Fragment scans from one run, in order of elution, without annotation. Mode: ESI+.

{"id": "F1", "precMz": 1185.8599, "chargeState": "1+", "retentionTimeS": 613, "mz": [1185.856,904.608,903.599,310.287,309.284,147.102,147.048,104.080,103.076,95.017,89.060], "intensity": [100.0,2.5,3.7,1.1,1.3,2.1,0.5,1.2,10.4,0.5,0.8]}

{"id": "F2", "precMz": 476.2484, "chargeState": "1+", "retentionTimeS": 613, "mz": [433.208,217.109,201.241,200.237,173.083,155.070], "intensity": [14.2,3.8,25.7,100.0,9.4,27.7]}

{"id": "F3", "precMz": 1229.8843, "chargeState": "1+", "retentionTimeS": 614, "mz": [1229.882,948.631,947.620,311.287,310.283,309.278,147.101,103.076,89.061], "intensity": [100.0,1.6,3.1,1.0,2.1,2.0,1.9,7.3,1.1]}

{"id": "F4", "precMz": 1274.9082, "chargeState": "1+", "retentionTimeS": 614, "mz": [1274.912,992.659,946.937,891.657,359.029,225.045,147.102,147.048,133.087,132.071,112.088,103.076,91.058,89.060], "intensity": [100.0,2.3,1.9,2.3,2.1,2.7,7.9,1.8,2.7,1.5,1.8,47.2,1.9,3.5]}

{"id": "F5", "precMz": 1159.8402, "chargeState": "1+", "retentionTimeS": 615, "mz": [1159.841,225.044,147.103,133.087,104.080,103.076,95.017,89.061], "intensity": [100.0,2.4,9.1,2.2,2.1,55.1,2.8,5.5]}

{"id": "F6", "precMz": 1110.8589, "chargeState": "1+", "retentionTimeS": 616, "mz": [1110.860,310.282,309.278,284.266,283.263,147.101,103.076,95.086,89.060,83.086,81.070], "intensity": [3.4,15.7,70.1,18.9,100.0,3.2,17.2,3.8,4.8,3.1,3.0]}

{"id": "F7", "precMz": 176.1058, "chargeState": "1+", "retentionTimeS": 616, "mz": [176.105,161.082,153.090,150.102,149.082,148.087,137.094,137.082,136.086,136.074,135.079,135.067,134.071,122.071,120.056,110.072,109.076,108.068,108.056,107.061,97.076,96.069,95.061,94.053,93.045,83.061,82.053,81.045], "intensity": [64.3,9.5,8.0,3.4,5.8,3.7,4.2,8.1,18.7,9.3,100.0,13.1,55.0,6.7,7.4,6.9,5.5,9.0,4.2,4.1,4.8,4.0,24.5,17.5,8.8,4.9,33.4,3.6]}

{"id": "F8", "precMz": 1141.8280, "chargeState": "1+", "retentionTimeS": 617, "mz": [1141.830,1130.704,860.591,859.573,310.288,309.283,299.065,147.101,104.080,103.076,95.017,89.061,87.045], "intensity": [100.0,0.6,1.7,3.0,2.1,0.6,0.7,3.4,0.7,17.4,0.7,1.9,0.6]}

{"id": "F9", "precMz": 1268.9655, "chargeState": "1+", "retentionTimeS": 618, "mz": [310.282,309.278,103.076,95.087,89.061,83.086], "intensity": [17.2,100.0,12.7,4.2,3.1,3.5]}

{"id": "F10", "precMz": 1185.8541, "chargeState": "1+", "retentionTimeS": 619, "mz": [1185.856,904.604,903.605,311.289,310.283,309.283,147.101,103.076,89.061], "intensity": [100.0,2.1,3.6,1.1,1.5,1.1,1.9,7.1,0.8]}

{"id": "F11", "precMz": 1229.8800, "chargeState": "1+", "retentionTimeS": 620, "mz": [1229.883,1192.615,1130.684,948.641,947.629,775.332,595.384,556.659,311.290,310.282,297.281,203.030,196.009,155.192,147.102,133.087,103.076,95.016,89.061], "intensity": [100.0,0.8,0.9,1.1,2.7,0.8,0.8,0.8,1.2,1.1,1.0,0.8,0.9,0.8,5.0,0.9,24.1,1.4,1.4]}

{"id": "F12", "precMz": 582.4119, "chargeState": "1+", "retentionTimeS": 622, "mz": [582.410,492.866,320.306,271.322,270.315], "intensity": [100.0,2.6,3.6,4.1,60.3]}

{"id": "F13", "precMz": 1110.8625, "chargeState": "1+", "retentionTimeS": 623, "mz": [311.298,310.281,309.278,309.246,284.266,283.263,281.252,147.104,103.076,95.087,89.060,83.087,81.071], "intensity": [3.2,15.7,71.1,3.9,18.7,100.0,4.0,4.2,25.7,3.5,6.0,3.3,3.3]}

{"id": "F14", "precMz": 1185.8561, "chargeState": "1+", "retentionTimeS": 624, "mz": [1185.856,1109.744,904.624,903.602,869.850,660.776,310.287,309.285,297.282,283.265,225.044,147.103,147.049,104.080,103.076,95.017,89.061], "intensity": [100.0,0.7,2.5,4.2,0.5,0.6,1.9,2.0,0.9,1.3,0.7,2.8,0.8,0.7,15.4,1.1,0.9]}

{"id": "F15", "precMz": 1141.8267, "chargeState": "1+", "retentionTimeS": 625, "mz": [1141.830,860.576,859.572,311.291,310.288,309.283,147.102,103.076,89.061], "intensity": [100.0,2.2,4.3,0.8,1.2,1.0,1.8,7.2,0.9]}

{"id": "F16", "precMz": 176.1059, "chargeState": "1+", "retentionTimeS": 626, "mz": [176.105,161.082,160.087,153.089,150.102,149.082,148.087,137.094,137.082,136.086,136.074,135.079,135.067,134.071,122.071,120.056,110.072,109.076,108.068,108.056,107.061,97.076,96.069,95.061,94.053,93.045,83.061,82.053], "intensity": [57.4,9.1,3.9,6.7,3.9,7.5,4.3,4.3,7.9,18.9,10.8,100.0,13.7,59.7,7.2,7.9,8.0,5.9,9.8,4.4,4.4,5.0,3.4,25.4,18.7,10.6,5.8,31.8]}

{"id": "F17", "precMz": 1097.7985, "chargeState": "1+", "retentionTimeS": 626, "mz": [1097.803,816.556,815.547,311.290,310.286,309.284,147.104,103.076,89.061], "intensity": [100.0,1.8,3.6,0.8,1.1,1.0,1.9,9.9,1.3]}

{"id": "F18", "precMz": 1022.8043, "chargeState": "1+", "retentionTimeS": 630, "mz": [310.282,309.278,284.266,283.263,281.252,147.103,109.103,103.076,95.087,89.060,83.087,81.071], "intensity": [15.2,67.8,19.2,100.0,3.8,6.3,3.1,32.8,3.5,4.9,3.5,3.2]}

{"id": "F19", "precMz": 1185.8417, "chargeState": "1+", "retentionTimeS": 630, "mz": [1185.856,1182.105,903.613,421.270,299.066,297.281,283.268,189.141,178.022,147.104,147.048,129.883,103.076,91.923,89.061,87.045], "intensity": [100.0,1.8,5.1,1.4,1.5,1.7,2.3,1.4,1.5,8.6,2.3,1.3,42.4,1.7,6.2,1.6]}

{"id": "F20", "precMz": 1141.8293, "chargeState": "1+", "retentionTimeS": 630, "mz": [1141.830,860.599,859.574,310.285,309.281,297.283,283.265,225.044,147.102,103.076,95.017,89.061], "intensity": [100.0,1.8,3.7,0.7,0.8,0.7,0.7,0.7,3.4,14.2,0.6,1.8]}

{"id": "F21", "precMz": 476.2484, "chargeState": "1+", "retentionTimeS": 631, "mz": [434.216,433.216,389.188,201.240,200.237,173.082,155.070], "intensity": [3.5,16.0,3.2,23.0,100.0,4.0,33.8]}

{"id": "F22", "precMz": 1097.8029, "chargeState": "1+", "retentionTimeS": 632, "mz": [1097.803,816.557,815.546,310.287,225.044,147.101,103.076,89.061], "intensity": [100.0,2.0,3.4,0.7,0.6,1.5,8.4,1.0]}

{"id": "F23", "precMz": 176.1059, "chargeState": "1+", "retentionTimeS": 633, "mz": [176.106,161.082,160.087,153.089,150.102,149.082,148.087,137.094,137.082,136.086,136.074,135.079,134.071,122.071,120.056,110.072,109.077,108.069,108.056,107.061,97.076,96.069,95.061,94.053,93.045,83.061,82.053], "intensity": [66.2,9.0,3.4,8.5,3.8,5.8,4.1,3.6,6.9,15.9,9.5,100.0,53.5,6.8,7.0,6.0,4.5,8.6,3.6,3.4,4.7,3.4,23.7,15.4,9.0,5.0,32.8]}

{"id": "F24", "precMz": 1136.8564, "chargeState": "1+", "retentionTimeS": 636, "mz": [310.282,309.278,103.076,97.102,95.086,81.070], "intensity": [17.9,100.0,11.1,3.0,4.5,4.0]}

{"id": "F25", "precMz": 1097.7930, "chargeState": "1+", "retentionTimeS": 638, "mz": [1097.803,816.568,815.541,309.282,297.281,283.266,225.045,147.102,147.048,133.087,104.081,103.076,95.017,89.061], "intensity": [100.0,2.4,3.6,0.8,0.9,0.8,0.6,5.5,0.7,0.9,0.7,19.0,0.7,2.5]}

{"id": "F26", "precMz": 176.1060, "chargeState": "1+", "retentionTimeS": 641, "mz": [176.105,161.082,153.089,149.082,148.087,137.082,136.086,136.074,135.079,134.071,122.071,120.056,110.072,109.077,108.069,108.056,107.061,97.076,95.061,94.053,93.045,83.061,82.053], "intensity": [59.7,9.5,8.6,5.8,3.4,6.6,15.1,8.6,100.0,52.5,6.1,6.3,5.5,4.0,9.0,3.4,3.2,3.7,23.1,16.5,8.6,4.6,28.9]}

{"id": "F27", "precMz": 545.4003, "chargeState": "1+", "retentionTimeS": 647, "mz": [270.315,201.240,200.237], "intensity": [11.7,15.4,100.0]}

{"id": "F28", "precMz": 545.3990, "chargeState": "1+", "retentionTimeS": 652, "mz": [271.318,270.315,201.241,200.237,200.212,90.978], "intensity": [4.2,22.9,14.6,100.0,3.1,3.6]}

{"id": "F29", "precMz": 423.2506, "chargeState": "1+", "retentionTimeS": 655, "mz": [395.238,379.221,377.219,361.210,360.217,359.207,341.205,332.818,261.896,217.039,203.025,199.029,191.024,191.003,189.006,187.028,177.008,176.988,175.005,174.992,173.013,158.996,157.017,145.017,131.001,116.986,116.973,89.061], "intensity": [28.0,12.9,76.0,29.3,32.8,76.9,26.2,11.4,12.3,11.3,36.6,15.2,11.3,10.5,100.0,13.6,61.7,14.8,11.2,82.2,41.4,12.8,11.7,22.9,21.1,23.3,30.8,14.6]}

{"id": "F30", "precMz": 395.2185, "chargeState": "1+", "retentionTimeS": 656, "mz": [373.727,367.199,351.189,349.187,334.816,333.178,332.820,332.187,331.830,331.178,330.819,313.171,261.898,209.087,203.024,199.028,191.022,191.003,189.006,177.008,174.992,173.013,158.997,145.017,130.159,116.985,116.972,115.965], "intensity": [9.7,37.3,23.5,57.2,22.9,11.3,31.6,21.5,9.6,78.6,39.9,9.1,12.9,21.9,25.7,12.8,10.7,22.7,70.3,32.4,46.4,31.6,24.1,18.4,100.0,9.4,48.5,11.9]}

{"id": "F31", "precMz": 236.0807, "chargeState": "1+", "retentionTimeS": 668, "mz": [236.084,231.933,228.910,219.933,214.927,214.089,213.922,203.938,201.926,193.099,183.915,173.082,172.978,169.935,163.030,155.977,155.070,131.976,113.965,84.961], "intensity": [27.8,15.3,4.6,12.3,8.7,7.5,100.0,21.1,21.4,4.8,13.4,3.0,9.1,21.6,11.5,8.4,21.9,5.4,5.6,10.3]}

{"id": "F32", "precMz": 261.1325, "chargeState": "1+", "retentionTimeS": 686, "mz": [261.132,256.891,256.857,255.920,237.908,228.894,226.896,224.901,224.881,213.910,205.123,200.761,173.083,156.075,155.976,155.072,149.025,131.975,129.056,127.077,120.982,116.054,114.093,113.965,111.045,84.961,84.956,83.050], "intensity": [48.4,14.5,7.5,10.4,49.9,5.2,7.7,15.7,3.5,4.2,3.7,3.7,34.2,7.5,7.0,100.0,55.1,4.7,12.5,6.7,3.3,4.8,4.4,7.8,17.8,17.9,3.5,6.7]}

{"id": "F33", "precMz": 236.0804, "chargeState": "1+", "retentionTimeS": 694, "mz": [236.080,231.933,219.933,214.926,213.922,213.893,203.938,201.926,185.931,183.912,173.083,169.933,155.071,111.046,90.978,84.961], "intensity": [9.1,21.3,7.4,7.3,100.0,4.0,18.6,19.9,3.8,12.5,4.3,22.3,7.2,4.0,3.7,4.0]}

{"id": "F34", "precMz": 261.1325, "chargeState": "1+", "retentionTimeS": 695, "mz": [261.132,256.889,256.857,255.922,252.894,238.882,237.908,224.901,217.904,217.109,206.889,178.867,173.081,161.962,156.075,155.070,149.023,129.057,127.077,114.093,113.965,113.061,111.046,88.023,84.961,83.050], "intensity": [50.3,6.9,4.8,5.7,4.2,3.6,28.1,5.2,3.5,4.6,3.7,3.3,31.7,3.3,12.4,100.0,47.4,6.3,5.3,4.8,5.8,3.8,21.5,4.5,13.1,7.8]}

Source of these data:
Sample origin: Homo sapiens
Instrument: Q Exactive
Study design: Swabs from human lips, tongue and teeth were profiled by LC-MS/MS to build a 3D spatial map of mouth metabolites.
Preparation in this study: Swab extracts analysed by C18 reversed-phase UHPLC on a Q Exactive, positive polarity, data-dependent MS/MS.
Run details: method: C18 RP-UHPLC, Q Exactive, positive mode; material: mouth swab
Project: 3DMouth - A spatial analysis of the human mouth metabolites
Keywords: Human, Swab, Mouth, Teeth
Accession: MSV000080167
